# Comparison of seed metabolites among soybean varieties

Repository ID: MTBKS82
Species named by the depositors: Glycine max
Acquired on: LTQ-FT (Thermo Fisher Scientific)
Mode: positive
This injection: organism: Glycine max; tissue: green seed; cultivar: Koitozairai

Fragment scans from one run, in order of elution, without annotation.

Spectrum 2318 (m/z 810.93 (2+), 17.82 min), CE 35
mz,intensity
736.99,100
736.39,96
679.87,68
680.60,66
1164.60,41
666.11,37
737.61,31
722.70,30
788.08,24
1165.64,21

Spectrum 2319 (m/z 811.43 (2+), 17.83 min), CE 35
mz,intensity
736.67,100
680.62,38
679.88,33
737.52,25
1164.66,20
788.12,16
722.71,15
1165.69,13
665.90,10
1065.46,8

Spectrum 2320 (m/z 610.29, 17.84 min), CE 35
mz,intensity
397.28,100
448.31,96
449.29,26
577.33,24
398.28,20
195.17,17
365.22,16
436.25,11
368.24,10
578.29,9

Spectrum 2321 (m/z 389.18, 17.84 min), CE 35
mz,intensity
371.29,100
227.23,20
372.28,16
370.60,14
353.14,5
308.14,5
209.19,4
299.94,3
314.71,3
296.24,2

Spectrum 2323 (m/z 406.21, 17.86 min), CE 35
mz,intensity
227.10,100
388.89,9
209.21,7
191.11,4

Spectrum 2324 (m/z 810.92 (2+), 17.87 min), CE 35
mz,intensity
736.67,100
680.11,56
1164.63,25
788.11,25
737.58,23
666.10,22
681.14,19
722.58,15
1165.63,13
1065.53,9

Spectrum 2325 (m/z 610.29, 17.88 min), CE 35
mz,intensity
397.26,100
448.28,88
398.32,26
577.29,23
449.28,21
195.10,15
436.27,12
365.26,11
236.23,10
368.37,9

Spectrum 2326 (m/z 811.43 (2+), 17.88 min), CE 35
mz,intensity
736.46,100
737.15,79
680.56,49
679.90,45
788.18,37
1164.64,28
666.10,23
722.68,21
1165.59,18
1065.47,16

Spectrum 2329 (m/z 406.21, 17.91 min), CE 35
mz,intensity
227.10,100
388.77,13
209.19,6
191.20,3
387.95,3

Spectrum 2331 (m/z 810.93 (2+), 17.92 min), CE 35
mz,intensity
737.12,100
736.32,94
680.13,82
1164.68,32
788.16,28
722.69,17
666.47,17
1065.58,15
1165.67,15
1221.62,13

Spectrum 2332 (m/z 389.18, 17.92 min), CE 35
mz,intensity
227.09,100
371.14,48
372.29,9
191.25,9
209.32,4
163.24,3
353.26,3
131.26,2
287.30,2

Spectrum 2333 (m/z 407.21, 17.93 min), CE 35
mz,intensity
227.12,100
388.82,16
228.21,11
209.22,3
387.83,2

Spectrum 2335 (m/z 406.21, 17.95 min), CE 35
mz,intensity
227.14,100
388.77,10
209.27,5
191.25,3

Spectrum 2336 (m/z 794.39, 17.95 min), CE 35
mz,intensity
406.08,100
227.29,40
388.69,19
759.00,4
680.35,3
776.63,3
389.52,2
730.81,2

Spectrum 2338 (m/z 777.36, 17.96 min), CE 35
mz,intensity
227.25,100
532.79,25
597.03,23
670.85,21
389.01,20
550.53,17
472.19,14
370.94,10
551.16,9
613.52,9

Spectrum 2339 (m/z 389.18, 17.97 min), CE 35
mz,intensity
227.11,100
371.29,20
209.14,8
353.10,6
191.25,4
167.20,3
163.25,2
372.39,2

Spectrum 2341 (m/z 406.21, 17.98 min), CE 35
mz,intensity
227.16,100
388.85,12
209.21,4
191.18,3

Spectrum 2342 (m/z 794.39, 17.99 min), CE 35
mz,intensity
406.14,100
227.21,31
389.07,6

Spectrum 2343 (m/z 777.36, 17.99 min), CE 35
mz,intensity
227.07,100
532.93,68
550.56,68
388.78,54
597.14,51
387.37,47
594.45,28
371.15,26
740.94,16
235.56,13

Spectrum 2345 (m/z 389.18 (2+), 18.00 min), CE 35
mz,intensity
227.18,100
371.29,17
209.15,6
353.25,5
370.63,5
191.19,5
163.09,4
299.11,2

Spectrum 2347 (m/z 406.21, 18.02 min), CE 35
mz,intensity
227.11,100
388.85,10
388.22,5
209.17,5
191.16,2

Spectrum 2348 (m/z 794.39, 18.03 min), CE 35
mz,intensity
406.10,100
227.12,23
388.75,15
600.15,4
452.77,3

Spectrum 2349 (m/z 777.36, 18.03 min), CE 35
mz,intensity
227.12,100
430.26,67
550.57,57
601.02,51
389.27,38
440.97,32
710.10,22
533.29,21
760.15,18
596.99,18

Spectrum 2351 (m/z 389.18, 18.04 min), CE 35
mz,intensity
227.17,100
371.14,21
209.24,9
163.18,6
353.14,4
191.34,4
245.12,3
370.05,3
372.50,3
347.02,3

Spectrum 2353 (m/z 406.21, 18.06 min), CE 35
mz,intensity
227.14,100
388.70,11
209.20,8
191.17,3

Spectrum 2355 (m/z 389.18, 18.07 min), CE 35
mz,intensity
227.06,100
371.15,25
352.90,14
163.20,13
209.08,11
370.29,7
372.17,5
324.26,5
379.73,4
162.38,4

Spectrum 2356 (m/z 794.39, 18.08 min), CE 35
mz,intensity
710.28,100
717.68,79
616.61,63
640.23,40
405.99,37
720.48,31
290.42,28
480.00,26
702.98,25
226.98,24

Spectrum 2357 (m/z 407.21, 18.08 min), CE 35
mz,intensity
227.11,100
388.71,19
228.21,13
209.28,8
389.89,3

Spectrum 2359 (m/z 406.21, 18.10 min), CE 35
mz,intensity
227.15,100
388.69,14
209.16,11
191.14,3

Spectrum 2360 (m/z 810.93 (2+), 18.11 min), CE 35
mz,intensity
680.12,100
737.09,94
736.38,87
1164.60,32
1165.57,22
722.70,18
681.04,18
665.81,14
666.52,12
787.97,12

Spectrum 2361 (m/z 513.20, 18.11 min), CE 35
mz,intensity
495.16,100
265.18,43
477.22,19
494.46,13
247.13,12
231.13,4
476.48,4
249.18,3
213.25,2
229.40,2

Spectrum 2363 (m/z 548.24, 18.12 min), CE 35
mz,intensity
512.84,100
495.21,53
265.21,20
494.55,12
477.04,9
247.11,8
535.58,2
513.54,2

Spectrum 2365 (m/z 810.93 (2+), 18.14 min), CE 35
mz,intensity
736.61,100
679.90,39
680.53,29
737.59,21
1164.60,19
722.67,17
666.17,17
788.17,14
1165.62,11
1221.66,9

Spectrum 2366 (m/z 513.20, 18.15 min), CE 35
mz,intensity
495.06,100
265.20,43
477.17,28
247.12,15
231.07,4
211.21,3
229.23,3
459.37,2

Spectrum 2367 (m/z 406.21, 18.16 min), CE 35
mz,intensity
227.15,100
209.24,11
388.37,11
389.05,7

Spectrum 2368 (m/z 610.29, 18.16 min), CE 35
mz,intensity
448.28,100
397.27,92
398.26,24
449.30,24
577.38,22
195.13,15
436.17,14
368.29,12
365.27,12
578.37,9

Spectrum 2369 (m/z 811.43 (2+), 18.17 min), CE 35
mz,intensity
736.40,100
737.18,97
680.13,94
722.66,26
1164.57,26
788.14,23
681.14,18
1165.58,16
666.66,13
1065.56,12

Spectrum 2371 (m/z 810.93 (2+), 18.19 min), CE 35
mz,intensity
736.65,100
679.84,35
680.58,32
1164.61,20
788.17,16
737.58,16
666.13,16
722.66,15
1165.68,12
1065.53,8

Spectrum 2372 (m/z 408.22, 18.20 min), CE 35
mz,intensity
229.09,100
390.72,87
211.09,48
228.43,43
227.19,12
389.47,11
193.14,5

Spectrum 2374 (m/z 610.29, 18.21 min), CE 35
mz,intensity
448.24,100
397.34,90
577.32,23
449.25,23
398.35,21
365.34,14
436.27,13
195.19,13
368.34,11
578.35,8

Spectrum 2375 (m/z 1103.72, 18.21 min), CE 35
mz,intensity
665.29,100
1043.43,40
666.39,40
1083.61,24
647.33,24
1044.51,15
648.42,14
892.42,13
1084.66,13
667.35,12

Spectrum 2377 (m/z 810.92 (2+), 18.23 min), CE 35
mz,intensity
736.39,100
680.12,95
737.12,83
1164.62,26
788.03,25
722.73,25
1165.75,21
1221.68,17
1065.60,15
665.90,13

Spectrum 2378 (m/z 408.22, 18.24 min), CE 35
mz,intensity
228.98,100
390.82,30
211.20,24
390.17,7
193.21,3
389.13,3
227.34,2

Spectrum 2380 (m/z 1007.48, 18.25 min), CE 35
mz,intensity
607.37,100
810.88,73
902.42,50
811.79,43
884.41,22
608.32,21
755.36,17
737.58,14
589.36,14
903.46,13

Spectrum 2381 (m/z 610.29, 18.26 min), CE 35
mz,intensity
448.25,100
397.28,91
449.31,29
398.27,26
577.35,25
436.25,21
365.33,14
195.13,14
396.40,11
236.24,9

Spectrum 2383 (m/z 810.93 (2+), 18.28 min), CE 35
mz,intensity
680.12,100
737.11,98
736.39,72
1164.68,31
681.07,29
722.63,27
666.60,20
1165.69,19
1221.68,16
1065.52,16

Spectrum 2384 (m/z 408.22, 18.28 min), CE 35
mz,intensity
229.06,100
211.26,22
390.85,14
193.24,4
389.20,3
390.01,3

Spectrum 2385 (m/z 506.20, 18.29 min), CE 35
mz,intensity
315.22,100
489.24,50
478.26,47
461.25,29
490.23,15
316.29,13
479.38,13
462.33,9
460.27,6
488.41,4

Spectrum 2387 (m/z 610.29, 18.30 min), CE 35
mz,intensity
397.33,100
448.23,95
577.38,29
398.30,28
449.34,25
195.15,16
365.39,14
436.19,13
368.32,11
236.26,10

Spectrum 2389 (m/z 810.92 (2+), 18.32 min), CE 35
mz,intensity
736.63,100
679.85,35
680.55,34
737.59,23
1164.66,21
788.17,18
666.13,16
722.61,14
1165.64,12
1065.52,9

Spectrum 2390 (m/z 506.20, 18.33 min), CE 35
mz,intensity
315.18,100
489.24,60
478.28,56
461.22,27
316.27,21
479.34,15
490.28,14
460.31,9
488.37,7
462.28,6

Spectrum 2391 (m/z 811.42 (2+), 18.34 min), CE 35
mz,intensity
736.66,100
680.08,60
737.64,21
788.20,20
1164.62,17
666.07,17
681.05,15
1165.60,12
722.69,12
1221.68,7

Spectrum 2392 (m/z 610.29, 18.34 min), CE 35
mz,intensity
397.33,100
448.29,92
398.32,26
577.27,23
449.27,23
195.11,17
436.27,12
365.28,11
368.30,10
236.19,8

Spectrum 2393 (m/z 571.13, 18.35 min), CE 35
mz,intensity
541.68,100
181.19,77
373.13,48
535.08,40
553.05,37
355.23,22
561.46,22
542.54,14
539.48,10
265.14,9

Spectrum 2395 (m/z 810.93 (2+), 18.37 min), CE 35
mz,intensity
736.64,100
680.58,40
679.86,36
788.17,21
737.56,20
666.13,16
1164.69,16
1165.63,13
723.08,11
722.40,10

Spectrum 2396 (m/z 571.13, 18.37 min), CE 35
mz,intensity
541.50,100
181.06,50
553.06,45
535.20,32
373.15,28
355.10,21
561.47,18
506.00,13
540.12,9
542.43,7

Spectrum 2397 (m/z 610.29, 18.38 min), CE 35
mz,intensity
397.28,100
448.29,100
449.32,25
577.33,25
398.29,23
195.12,19
365.28,15
436.15,14
396.64,11
236.26,10

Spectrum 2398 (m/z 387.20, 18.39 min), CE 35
mz,intensity
369.19,100
351.19,54
225.21,52
207.21,28
370.24,11
352.21,8
333.21,7
123.16,7
226.28,3
208.28,3

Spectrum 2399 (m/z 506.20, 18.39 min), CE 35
mz,intensity
315.28,100
478.33,45
461.30,40
489.33,39
488.70,28
479.35,23
316.25,15
490.35,15
487.24,8
257.30,7

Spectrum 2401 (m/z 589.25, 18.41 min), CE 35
mz,intensity
570.87,100
553.04,58
535.05,17
570.12,16
373.02,12
307.09,10
455.48,10
265.08,9
571.98,8
283.14,7

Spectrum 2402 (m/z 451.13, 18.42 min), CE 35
mz,intensity
289.10,100
271.11,28
243.22,10
331.05,10
433.05,6
415.19,4

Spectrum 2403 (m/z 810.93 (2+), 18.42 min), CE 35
mz,intensity
736.65,100
680.13,52
1164.64,16
666.11,16
788.19,16
722.63,15
737.55,15
681.20,12
1165.54,10
1065.64,9

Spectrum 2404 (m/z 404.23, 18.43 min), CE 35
mz,intensity
225.11,100
189.11,62
207.21,36
387.14,26
368.61,23
386.41,17
369.39,16
350.57,7
167.25,7
156.18,6

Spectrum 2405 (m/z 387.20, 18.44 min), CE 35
mz,intensity
369.15,100
351.15,59
225.15,54
207.24,30
370.20,8
333.22,7
352.27,6
123.24,6
226.21,4
189.22,3

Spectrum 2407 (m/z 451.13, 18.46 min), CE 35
mz,intensity
289.03,100
271.04,25
331.08,9
433.01,6
243.07,6
415.22,4
355.06,2

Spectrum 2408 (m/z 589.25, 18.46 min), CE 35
mz,intensity
571.02,100
553.08,62
455.32,29
535.03,21
307.07,17
377.30,13
265.21,12
409.03,10
247.23,9
552.24,9

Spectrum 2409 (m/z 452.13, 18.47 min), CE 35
mz,intensity
289.05,100
271.10,24
290.20,12
331.14,8
433.18,8
415.08,5
272.22,4
355.21,2
434.11,2
313.10,2

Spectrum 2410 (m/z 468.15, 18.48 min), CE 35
mz,intensity
289.11,100
450.62,86
330.22,26
229.28,22
451.35,18
201.20,12
416.06,11
420.29,9
253.14,7
407.09,6

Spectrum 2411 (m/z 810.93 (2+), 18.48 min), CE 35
mz,intensity
736.40,100
737.10,99
679.84,64
680.59,51
666.18,42
722.53,36
1164.59,35
1165.54,20
787.90,18
1221.59,18

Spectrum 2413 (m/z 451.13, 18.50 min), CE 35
mz,intensity
289.12,100
271.16,29
243.14,9
331.14,7
433.02,5
415.08,4
313.09,3

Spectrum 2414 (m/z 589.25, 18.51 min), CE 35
mz,intensity
570.98,100
553.24,94
455.31,90
552.61,44
265.24,37
283.24,36
534.94,33
377.20,33
570.06,29
307.03,21

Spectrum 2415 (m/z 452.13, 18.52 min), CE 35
mz,intensity
289.02,100
271.06,19
290.13,14
331.16,10
433.22,6
415.08,5
243.22,3
272.17,3

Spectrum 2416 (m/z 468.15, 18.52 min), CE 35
mz,intensity
450.74,100
289.10,77
448.29,31
201.18,17
449.56,12
271.06,9
451.43,8
416.07,8
229.18,7
430.52,6

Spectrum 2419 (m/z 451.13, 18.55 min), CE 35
mz,intensity
289.12,100
271.07,30
433.10,13
243.20,8
331.11,7
414.97,3
313.23,3

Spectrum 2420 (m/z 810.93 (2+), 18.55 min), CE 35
mz,intensity
737.09,100
680.11,93
736.39,93
1164.67,34
1165.58,25
681.00,23
666.13,22
788.66,21
722.60,21
787.82,18

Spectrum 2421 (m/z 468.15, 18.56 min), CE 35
mz,intensity
289.21,100
450.59,75
448.67,71
431.21,34
449.74,31
451.30,22
414.64,17
432.42,14
267.44,14
371.16,13

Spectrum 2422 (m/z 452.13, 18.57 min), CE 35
mz,intensity
288.98,100
290.07,22
271.12,16
432.95,12
331.22,9
415.16,7
272.21,6
434.76,5
416.27,3
434.02,2

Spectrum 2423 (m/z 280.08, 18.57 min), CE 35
mz,intensity
147.11,100
148.11,7
204.90,2

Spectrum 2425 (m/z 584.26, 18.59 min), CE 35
mz,intensity
404.87,100
387.10,96
243.15,36
225.09,32
368.71,31
207.18,21
404.07,17
386.32,13
242.54,9
351.30,8

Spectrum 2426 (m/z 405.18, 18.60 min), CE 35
mz,intensity
225.03,100
387.06,96
209.24,40
368.89,38
386.18,31
207.11,26
387.68,21
242.81,12
351.17,12
131.22,10

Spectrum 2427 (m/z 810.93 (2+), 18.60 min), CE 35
mz,intensity
736.37,100
736.97,81
679.89,59
680.55,52
737.65,41
722.67,38
666.12,36
1164.57,33
788.16,29
1165.62,21

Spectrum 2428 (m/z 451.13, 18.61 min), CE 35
mz,intensity
289.14,100
331.12,18
271.11,13
433.24,11
243.31,7
415.01,5
313.35,5
337.07,4
434.18,4
205.28,3

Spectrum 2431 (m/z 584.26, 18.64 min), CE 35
mz,intensity
387.05,100
404.85,90
242.88,41
225.06,32
368.74,26
404.20,24
207.09,18
386.38,14
351.15,8
367.95,4

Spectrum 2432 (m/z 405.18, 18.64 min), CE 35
mz,intensity
209.21,100
387.23,93
225.13,50
368.81,41
386.54,37
251.25,18
226.28,15
131.25,12
340.68,12
370.92,10

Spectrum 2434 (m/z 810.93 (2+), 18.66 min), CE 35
mz,intensity
736.64,100
680.12,64
737.58,21
722.67,19
1164.57,16
1165.55,14
681.05,12
665.82,11
787.93,10
788.66,10

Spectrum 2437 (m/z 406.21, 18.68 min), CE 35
mz,intensity
209.15,100
131.11,6
191.22,4

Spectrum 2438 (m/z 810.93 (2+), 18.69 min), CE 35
mz,intensity
736.65,100
679.81,44
680.57,35
788.06,23
1164.60,21
737.59,20
666.15,18
1165.56,12
1221.61,11
723.16,10

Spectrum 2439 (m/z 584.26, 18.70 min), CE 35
mz,intensity
404.89,100
386.92,100
242.81,42
225.19,31
368.50,25
207.00,18
351.23,14
369.18,9
403.66,7
404.29,6

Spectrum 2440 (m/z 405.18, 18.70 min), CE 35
mz,intensity
209.21,100
386.68,20
131.16,18
387.39,11
191.19,7
225.25,7
226.07,6
395.01,5
388.17,4
241.21,4

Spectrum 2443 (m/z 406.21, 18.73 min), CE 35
mz,intensity
209.11,100
131.24,6
191.19,4

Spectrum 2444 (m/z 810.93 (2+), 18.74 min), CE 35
mz,intensity
736.66,100
680.08,65
1164.61,18
737.60,16
788.16,16
666.14,14
723.10,14
1165.65,12
681.11,11
1065.52,10

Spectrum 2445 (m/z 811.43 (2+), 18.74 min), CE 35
mz,intensity
736.66,100
680.12,51
788.16,20
1164.63,18
737.46,14
722.65,13
681.03,13
1165.67,12
665.87,10
666.67,10

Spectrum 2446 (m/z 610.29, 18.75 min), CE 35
mz,intensity
397.29,100
448.27,86
398.32,24
577.36,22
449.28,18
195.21,14
365.21,11
236.21,9
436.27,9
368.32,8

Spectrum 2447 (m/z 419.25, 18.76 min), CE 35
mz,intensity
219.19,100
401.32,26
173.18,21
288.16,19
201.10,18
220.27,6
402.34,5
383.05,5

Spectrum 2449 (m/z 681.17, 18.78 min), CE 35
mz,intensity
271.14,100
433.13,37
519.12,31
272.21,15
434.25,7
520.21,6
595.05,5

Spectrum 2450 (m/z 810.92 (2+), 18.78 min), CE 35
mz,intensity
736.64,100
680.12,59
737.56,24
1164.63,20
788.12,14
681.08,14
722.68,14
1165.65,10
665.86,10
1065.51,10

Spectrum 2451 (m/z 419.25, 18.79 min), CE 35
mz,intensity
219.24,100
401.22,35
173.15,22
288.19,21
201.12,13
220.25,6
402.26,5
383.14,4
289.26,3
132.15,2

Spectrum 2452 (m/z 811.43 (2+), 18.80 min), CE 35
mz,intensity
736.66,100
680.10,57
737.65,20
1164.58,19
722.75,17
788.15,16
681.11,14
1165.58,12
665.95,10
1065.55,8

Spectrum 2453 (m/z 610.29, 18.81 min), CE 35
mz,intensity
448.29,100
397.34,90
577.31,24
398.35,23
449.29,23
195.22,17
436.27,14
578.37,12
365.30,11
236.20,10

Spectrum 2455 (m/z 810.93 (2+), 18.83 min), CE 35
mz,intensity
680.13,100
736.46,98
737.14,86
1164.65,31
722.57,27
788.17,26
681.05,24
666.65,21
1065.51,18
1165.62,17

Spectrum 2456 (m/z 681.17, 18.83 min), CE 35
mz,intensity
271.14,100
433.23,36
519.09,31
272.24,17
434.21,10
520.12,7
595.09,7
663.44,2

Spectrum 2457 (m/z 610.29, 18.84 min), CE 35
mz,intensity
397.21,100
448.28,94
398.27,25
449.31,24
577.37,19
365.20,14
195.09,14
436.12,13
236.21,8
578.39,7

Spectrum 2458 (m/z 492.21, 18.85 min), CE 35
mz,intensity
209.15,100
438.99,14
457.12,13
474.26,9
421.12,7
191.17,7
210.25,6
456.31,5
163.20,4
458.16,3

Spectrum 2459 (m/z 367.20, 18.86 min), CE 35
mz,intensity
204.96,100
187.10,32
348.30,21
141.22,15
349.23,11
324.46,7
123.17,4
332.98,4
314.76,3
330.47,3

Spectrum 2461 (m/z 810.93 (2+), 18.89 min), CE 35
mz,intensity
736.63,100
680.12,58
1164.68,22
722.61,19
737.58,19
666.08,17
1165.63,14
788.14,14
681.14,12
1065.54,10

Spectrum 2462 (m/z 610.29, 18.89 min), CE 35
mz,intensity
397.24,100
448.28,96
398.29,26
449.33,21
577.30,21
195.18,16
436.19,14
365.21,12
368.38,12
236.25,9

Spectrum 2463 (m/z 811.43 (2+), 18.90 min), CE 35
mz,intensity
736.69,100
680.10,47
666.12,16
1164.63,16
788.14,15
737.61,15
722.63,14
1165.62,10
1221.69,7
1065.61,7

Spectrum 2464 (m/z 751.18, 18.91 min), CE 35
mz,intensity
255.10,100
503.11,73
665.33,18
504.25,15
256.17,9
733.22,8
707.17,6
417.27,5
459.38,4
664.61,4

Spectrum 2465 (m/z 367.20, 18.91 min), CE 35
mz,intensity
205.08,100
348.47,68
349.42,42
141.06,30
330.35,28
337.34,17
187.23,15
302.25,13
353.12,12
276.11,10

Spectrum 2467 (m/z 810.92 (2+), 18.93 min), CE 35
mz,intensity
737.08,100
736.40,97
680.06,88
1164.61,33
788.15,31
722.63,24
680.98,22
1165.58,17
1221.65,17
665.93,16

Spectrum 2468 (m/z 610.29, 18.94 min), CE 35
mz,intensity
397.21,100
448.28,89
577.31,25
449.30,24
398.31,23
195.07,20
365.21,14
436.09,12
578.37,10
368.35,9

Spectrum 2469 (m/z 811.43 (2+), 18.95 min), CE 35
mz,intensity
736.43,100
737.15,95
680.12,88
1164.60,32
788.18,31
681.24,21
666.68,20
1165.63,19
723.18,15
1065.51,15

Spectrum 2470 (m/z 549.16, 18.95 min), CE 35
mz,intensity
255.12,100
417.13,81
418.09,12
256.18,10

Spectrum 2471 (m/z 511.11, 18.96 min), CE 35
mz,intensity
492.91,100
343.09,82
325.22,71
151.18,57
475.01,54
493.65,31
209.25,28
389.43,12
390.28,10
466.17,10

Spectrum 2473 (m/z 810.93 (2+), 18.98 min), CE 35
mz,intensity
737.10,100
680.08,91
736.35,89
722.65,27
1164.60,26
1165.62,20
665.83,17
787.95,16
681.11,16
666.60,16

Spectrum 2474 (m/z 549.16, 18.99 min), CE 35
mz,intensity
255.14,100
417.11,81
256.11,12
418.07,11

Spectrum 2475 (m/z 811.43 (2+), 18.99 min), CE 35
mz,intensity
736.66,100
680.11,56
737.59,26
1164.63,21
666.09,16
722.69,14
787.99,11
788.82,11
1065.58,9
1165.65,9

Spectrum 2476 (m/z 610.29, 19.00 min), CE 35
mz,intensity
448.28,100
397.29,99
449.27,26
577.32,22
398.30,21
195.24,16
365.27,16
436.21,12
368.29,10
578.45,10
